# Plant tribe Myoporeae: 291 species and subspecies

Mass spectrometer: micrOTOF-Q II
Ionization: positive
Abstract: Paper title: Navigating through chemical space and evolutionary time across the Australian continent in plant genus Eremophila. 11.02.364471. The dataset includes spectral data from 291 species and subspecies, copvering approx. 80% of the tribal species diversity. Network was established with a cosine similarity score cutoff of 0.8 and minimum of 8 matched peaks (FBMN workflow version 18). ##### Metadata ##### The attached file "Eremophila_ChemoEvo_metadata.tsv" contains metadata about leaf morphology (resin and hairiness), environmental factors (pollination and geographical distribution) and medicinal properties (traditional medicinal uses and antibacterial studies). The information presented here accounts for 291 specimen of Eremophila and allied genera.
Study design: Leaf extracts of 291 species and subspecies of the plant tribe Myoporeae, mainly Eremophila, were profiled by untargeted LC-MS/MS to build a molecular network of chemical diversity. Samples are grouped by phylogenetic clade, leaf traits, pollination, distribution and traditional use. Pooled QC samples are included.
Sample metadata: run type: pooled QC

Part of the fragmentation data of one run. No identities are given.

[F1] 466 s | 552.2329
137.057 11,
145.050 5,
151.073 14,
161.053 4,
175.077 16,
177.052 15,
179.069 100,
187.075 4,
188.073 5,
189.091 15,
190.099 5,
201.087 5,
205.086 12,
207.061 7,
219.106 12,
231.095 5,
231.133 7,
235.098 13,
249.113 13,
297.110 5,
337.142 12,
355.143 11,
355.190 5,
356.140 5,
373.127 4

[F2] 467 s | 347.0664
258.048 25,
286.048 42,
287.041 11,
314.041 55,
314.173 14,
331.054 12,
332.046 100,
333.048 23

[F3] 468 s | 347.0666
131.049 15,
258.055 15,
258.104 8,
286.043 80,
289.051 10,
303.048 9,
304.033 9,
314.040 100,
315.036 18,
332.054 92,
333.051 23,
334.064 9

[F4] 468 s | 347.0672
131.050 8,
135.036 6,
137.021 5,
174.061 6,
197.091 6,
258.053 21,
286.046 52,
287.053 10,
291.156 7,
302.071 6,
303.045 7,
314.044 74,
315.047 18,
318.067 7,
331.044 8,
332.050 100,
333.060 14,
334.074 5

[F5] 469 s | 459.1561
77.040 6,
79.054 7,
91.055 10,
93.070 16,
103.055 41,
104.056 5,
121.064 100,
122.068 9,
131.049 59,
132.051 7,
149.060 62,
150.061 6

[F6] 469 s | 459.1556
77.037 5,
79.055 7,
85.028 5,
91.056 6,
93.069 24,
103.053 59,
104.058 4,
121.065 100,
122.068 10,
131.049 67,
132.054 5,
149.059 81,
150.068 4,
279.092 6

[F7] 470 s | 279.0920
83.049 11,
131.050 100,
132.050 12,
149.059 4

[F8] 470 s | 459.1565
79.054 5,
85.027 5,
91.055 7,
93.070 24,
103.054 51,
104.057 6,
121.064 100,
122.068 11,
131.049 63,
132.052 6,
149.060 68,
150.065 9

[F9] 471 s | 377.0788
149.083 10,
164.179 10,
182.185 8,
249.064 7,
288.063 17,
316.059 29,
317.085 10,
344.047 30,
347.037 15,
362.064 100,
363.068 22,
363.148 8

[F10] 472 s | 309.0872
83.049 5,
117.036 5,
135.044 6,
145.030 10,
163.038 100,
164.042 12

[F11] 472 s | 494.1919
93.069 22,
103.055 34,
104.054 6,
121.064 72,
122.066 7,
127.038 6,
131.049 80,
132.057 6,
149.059 100,
150.067 7,
279.104 39,
280.102 6,
297.124 8

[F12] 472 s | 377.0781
288.057 12,
289.096 5,
290.101 4,
316.054 32,
317.092 10,
326.034 4,
344.049 33,
345.059 8,
361.082 6,
362.061 100,
363.063 24

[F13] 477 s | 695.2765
97.028 31,
98.027 6,
167.033 89,
168.038 11,
177.054 98,
177.129 6,
178.063 12,
207.133 34,
245.075 9,
245.120 6,
273.072 10,
290.889 6,
291.087 100,
292.105 14,
309.094 67,
309.169 7,
310.101 10,
339.125 7,
377.118 5

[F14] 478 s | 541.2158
75.043 4,
93.071 5,
121.062 6,
121.100 20,
149.059 23,
149.092 12,
150.065 5,
167.069 14,
167.108 20,
175.042 4,
177.054 100,
178.061 10,
195.063 42,
297.145 9,
321.087 4,
325.140 8,
343.152 18,
343.238 5,
344.145 7

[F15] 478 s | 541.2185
121.099 24,
123.116 4,
149.059 22,
149.094 9,
167.072 14,
167.103 32,
175.040 4,
177.054 100,
178.055 15,
195.063 49,
196.067 5,
279.136 5,
343.154 18,
344.158 7

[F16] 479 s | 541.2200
93.068 7,
121.064 5,
121.104 16,
149.059 26,
149.092 12,
150.064 6,
150.101 5,
167.072 9,
167.105 29,
168.103 7,
177.053 100,
178.055 10,
195.064 48,
196.067 6,
325.140 11,
343.155 20

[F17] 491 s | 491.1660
85.026 10,
93.069 16,
103.052 5,
121.066 24,
127.039 7,
131.052 5,
140.079 5,
145.049 5,
149.059 100,
150.066 8,
167.070 66,
168.072 11,
311.125 4,
324.730 5

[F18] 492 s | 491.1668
85.029 10,
93.071 14,
107.047 6,
121.064 25,
127.038 11,
145.054 5,
149.059 100,
150.062 19,
167.070 75,
168.073 7

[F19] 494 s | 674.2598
145.046 6,
149.061 34,
150.059 5,
163.060 9,
167.070 100,
168.076 12,
325.109 9

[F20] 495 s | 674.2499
121.065 4,
149.059 39,
151.076 4,
163.061 4,
167.071 100,
168.076 10,
325.112 5

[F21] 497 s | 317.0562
67.053 17,
69.072 11,
79.050 8,
81.072 13,
91.054 9,
93.071 22,
95.087 15,
97.067 19,
105.069 16,
107.085 19,
109.096 19,
117.070 14,
119.087 16,
121.101 17,
123.114 9,
129.087 9,
130.078 11,
131.088 27,
133.100 23,
145.096 12,
147.123 8,
149.129 8,
157.097 12,
159.123 10,
164.106 10,
169.107 8,
171.116 8,
171.168 10,
173.130 15,
187.180 9,
197.134 8,
211.141 18,
213.162 16,
274.050 21,
302.042 100,
303.049 17

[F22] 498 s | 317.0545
69.068 8,
79.055 14,
81.069 13,
91.055 11,
93.070 31,
95.047 6,
95.085 12,
97.063 7,
105.073 8,
107.084 26,
119.082 19,
120.091 7,
121.100 14,
123.080 11,
131.084 7,
131.109 7,
133.098 17,
145.065 8,
145.103 8,
147.115 15,
149.134 14,
158.109 11,
159.119 13,
163.126 8,
171.120 13,
172.133 8,
173.107 8,
187.142 7,
197.130 17,
201.138 7,
211.150 7,
213.170 7,
271.212 13,
287.055 9,
302.043 100,
303.044 13

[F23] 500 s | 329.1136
69.031 8,
77.040 8,
79.053 8,
81.032 6,
81.089 5,
85.027 17,
86.029 8,
91.054 10,
93.070 60,
95.084 8,
111.082 6,
121.065 99,
124.047 6,
149.057 67,
150.070 10,
167.069 100,
168.071 16,
168.117 6

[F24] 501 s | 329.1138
69.033 5,
77.036 9,
85.028 10,
91.053 8,
93.072 28,
94.069 5,
97.082 7,
121.064 86,
122.066 10,
135.084 5,
139.074 8,
149.059 73,
150.066 12,
167.069 100,
168.074 6

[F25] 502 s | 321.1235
91.053 16,
93.068 15,
97.028 61,
105.071 33,
107.086 16,
111.042 16,
118.076 34,
119.085 57,
121.065 18,
133.063 20,
135.081 22,
143.085 18,
145.064 21,
145.100 15,
146.073 100,
147.077 27,
149.058 20,
156.094 25,
159.117 15,
163.076 43,
164.082 82,
165.088 23,
169.101 42,
171.114 29,
173.101 15,
184.089 24,
187.107 32,
197.097 62,
199.109 21,
215.106 63,
216.117 14,
225.089 43,
226.095 15,
243.098 62,
261.111 72,
262.113 23

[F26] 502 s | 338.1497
97.028 29,
105.069 9,
118.076 11,
119.087 17,
121.068 8,
133.064 10,
135.078 7,
145.063 14,
146.072 50,
147.079 9,
149.060 13,
156.094 8,
157.098 10,
159.084 6,
159.116 11,
163.074 31,
164.082 56,
165.087 13,
169.101 28,
171.115 17,
175.037 8,
177.052 6,
184.087 7,
187.109 15,
197.098 34,
198.101 10,
199.111 15,
200.117 6,
201.088 6,
215.107 38,
216.111 6,
225.089 34,
243.101 56,
244.109 12,
261.112 100,
262.114 21

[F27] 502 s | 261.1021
79.054 11,
91.053 30,
93.070 11,
97.028 33,
103.054 9,
105.072 27,
107.050 15,
107.087 9,
117.069 44,
118.077 38,
119.084 55,
121.063 13,
128.062 7,
129.069 11,
131.050 9,
131.081 8,
141.068 12,
142.079 6,
143.084 11,
145.064 31,
145.101 12,
146.072 100,
147.075 10,
149.058 17,
154.076 20,
156.091 10,
159.078 7,
159.117 8,
163.074 13,
164.083 13,
169.100 31,
179.083 6,
182.070 12,
183.085 8,
197.095 24,
225.092 7

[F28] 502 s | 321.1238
79.054 13,
97.029 62,
105.070 32,
107.083 18,
111.042 13,
117.071 16,
118.077 26,
119.085 48,
121.064 19,
131.085 14,
133.063 16,
135.081 23,
143.085 19,
145.065 31,
146.072 100,
147.077 27,
149.060 27,
156.091 17,
159.079 17,
159.117 23,
163.075 59,
164.082 81,
165.086 25,
169.101 66,
170.105 15,
171.115 19,
184.088 19,
187.110 28,
197.095 71,
198.099 15,
199.113 28,
215.105 57,
225.090 47,
243.101 53,
261.111 80,
262.112 13

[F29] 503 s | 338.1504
97.028 26,
105.069 11,
119.085 14,
121.064 12,
133.063 7,
135.079 9,
137.058 6,
143.085 6,
145.065 14,
146.072 41,
147.077 10,
149.059 12,
156.091 5,
159.117 14,
163.074 37,
164.083 56,
165.086 14,
169.100 36,
170.105 7,
171.114 13,
173.097 5,
181.097 5,
184.085 6,
187.112 16,
197.095 41,
198.099 5,
199.110 16,
201.093 5,
215.106 41,
216.108 9,
225.091 27,
226.089 6,
243.102 60,
244.105 12,
261.112 100,
262.114 22

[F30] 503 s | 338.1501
97.029 24,
105.069 13,
107.085 5,
117.069 6,
118.077 7,
119.086 16,
121.067 7,
133.064 8,
135.080 7,
137.059 8,
143.084 7,
145.063 15,
146.072 46,
147.076 13,
149.060 10,
156.094 7,
159.081 8,
159.116 11,
163.074 32,
164.083 54,
165.089 13,
169.100 27,
171.116 9,
181.101 5,
187.112 16,
197.097 42,
198.102 7,
199.111 15,
201.090 8,
215.105 45,
216.108 6,
225.089 25,
243.101 53,
244.103 10,
261.112 100,
262.115 18

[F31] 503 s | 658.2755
261.111 100,
262.116 15,
321.132 79,
322.137 14,
338.158 11

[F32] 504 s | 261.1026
77.038 6,
79.054 9,
91.054 23,
93.069 11,
97.029 24,
103.054 7,
105.069 34,
107.049 6,
107.085 6,
117.069 32,
118.077 40,
119.085 56,
120.088 8,
121.063 15,
129.072 8,
131.050 12,
131.083 12,
133.064 5,
135.079 6,
141.069 12,
143.085 11,
145.064 27,
146.072 100,
147.076 14,
149.059 20,
154.078 14,
155.085 7,
156.093 11,
159.078 5,
159.116 8,
163.073 7,
164.083 14,
169.101 30,
182.072 10,
187.111 5,
197.095 18

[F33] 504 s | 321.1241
91.054 14,
93.069 11,
97.028 54,
105.070 29,
117.070 17,
118.077 21,
119.084 39,
121.065 18,
131.085 12,
133.066 14,
135.080 18,
137.059 11,
143.085 17,
145.065 26,
146.072 100,
147.078 20,
149.059 24,
155.084 11,
156.093 14,
159.079 17,
159.116 21,
163.075 44,
164.083 77,
165.089 17,
169.101 64,
171.116 20,
173.096 11,
187.111 26,
197.096 76,
198.100 12,
199.111 20,
215.105 58,
225.090 42,
243.101 54,
261.111 68,
262.113 11

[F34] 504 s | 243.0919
77.036 13,
91.054 17,
103.054 15,
105.070 36,
115.053 12,
117.069 72,
118.076 100,
119.082 23,
128.061 29,
129.069 30,
131.087 16,
141.069 38,
142.082 20,
143.084 29,
144.089 15,
145.063 53,
145.100 32,
146.070 43,
153.066 31,
154.075 68,
155.084 20,
156.093 36,
158.076 13,
159.075 14,
159.114 21,
165.069 24,
167.088 21,
169.099 89,
172.086 15,
173.094 18,
179.084 16,
182.071 46,
184.086 19,
197.096 63,
198.102 12,
225.086 19

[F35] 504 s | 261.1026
77.038 7,
79.054 12,
91.054 24,
93.070 10,
97.028 26,
103.054 7,
105.070 37,
107.048 7,
107.085 6,
117.070 34,
118.077 43,
119.085 59,
120.088 6,
121.064 19,
128.061 7,
129.069 10,
131.049 13,
131.084 8,
135.081 7,
141.069 10,
142.077 6,
143.085 12,
145.065 30,
145.096 6,
146.073 100,
147.078 13,
149.060 21,
154.077 13,
155.083 8,
156.094 9,
159.079 7,
159.117 8,
164.081 17,
169.102 29,
182.072 11,
197.095 19

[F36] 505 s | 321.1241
79.053 10,
91.054 11,
93.070 11,
97.028 49,
105.069 25,
117.070 18,
118.078 19,
119.085 37,
121.064 18,
133.066 14,
135.080 19,
143.084 18,
145.064 29,
146.072 100,
147.078 20,
149.060 19,
156.093 14,
157.099 10,
159.079 12,
159.115 19,
163.075 44,
164.082 75,
165.088 19,
169.101 59,
170.104 10,
171.117 18,
173.096 10,
187.111 27,
197.096 70,
198.100 12,
199.111 20,
215.106 52,
225.090 40,
243.101 49,
261.111 66,
262.115 9

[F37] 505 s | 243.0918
79.054 23,
91.053 22,
103.055 21,
105.069 45,
115.055 18,
117.069 69,
118.077 100,
119.086 18,
128.063 35,
129.068 26,
131.044 14,
131.084 14,
133.064 13,
141.070 52,
142.074 26,
143.084 31,
144.088 13,
145.067 25,
146.071 38,
153.067 16,
154.077 73,
155.080 37,
156.094 14,
158.071 14,
159.077 16,
159.109 13,
165.066 23,
169.101 72,
179.086 22,
182.070 43,
183.078 29,
184.085 14,
197.093 54,
198.099 13,
199.105 17,
225.092 14

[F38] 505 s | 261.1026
79.054 10,
91.055 24,
93.069 12,
97.028 22,
103.054 6,
105.069 29,
107.048 6,
107.084 7,
117.069 36,
118.077 37,
119.085 52,
121.064 15,
128.061 6,
129.069 8,
131.049 11,
131.085 8,
135.080 7,
141.070 10,
143.084 9,
145.065 26,
146.072 100,
147.077 12,
149.059 16,
154.077 15,
155.083 8,
156.094 11,
159.081 6,
159.116 8,
163.075 7,
164.083 14,
169.100 31,
182.072 11,
184.088 5,
187.112 5,
197.096 17,
215.107 5

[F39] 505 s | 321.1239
91.054 11,
97.028 49,
105.070 25,
107.085 10,
117.069 16,
118.076 20,
119.085 39,
121.065 16,
131.084 9,
133.065 14,
135.080 14,
137.060 9,
143.085 18,
145.064 26,
146.072 100,
147.078 17,
149.059 23,
156.092 14,
159.080 14,
159.115 19,
163.074 40,
164.082 71,
165.088 19,
169.100 52,
171.116 17,
173.096 11,
187.112 24,
197.096 71,
198.100 10,
199.111 18,
215.106 49,
225.090 37,
243.101 49,
244.105 9,
261.111 59,
262.116 11

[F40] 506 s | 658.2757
261.111 100,
262.116 17,
321.132 83,
322.137 15,
338.158 11
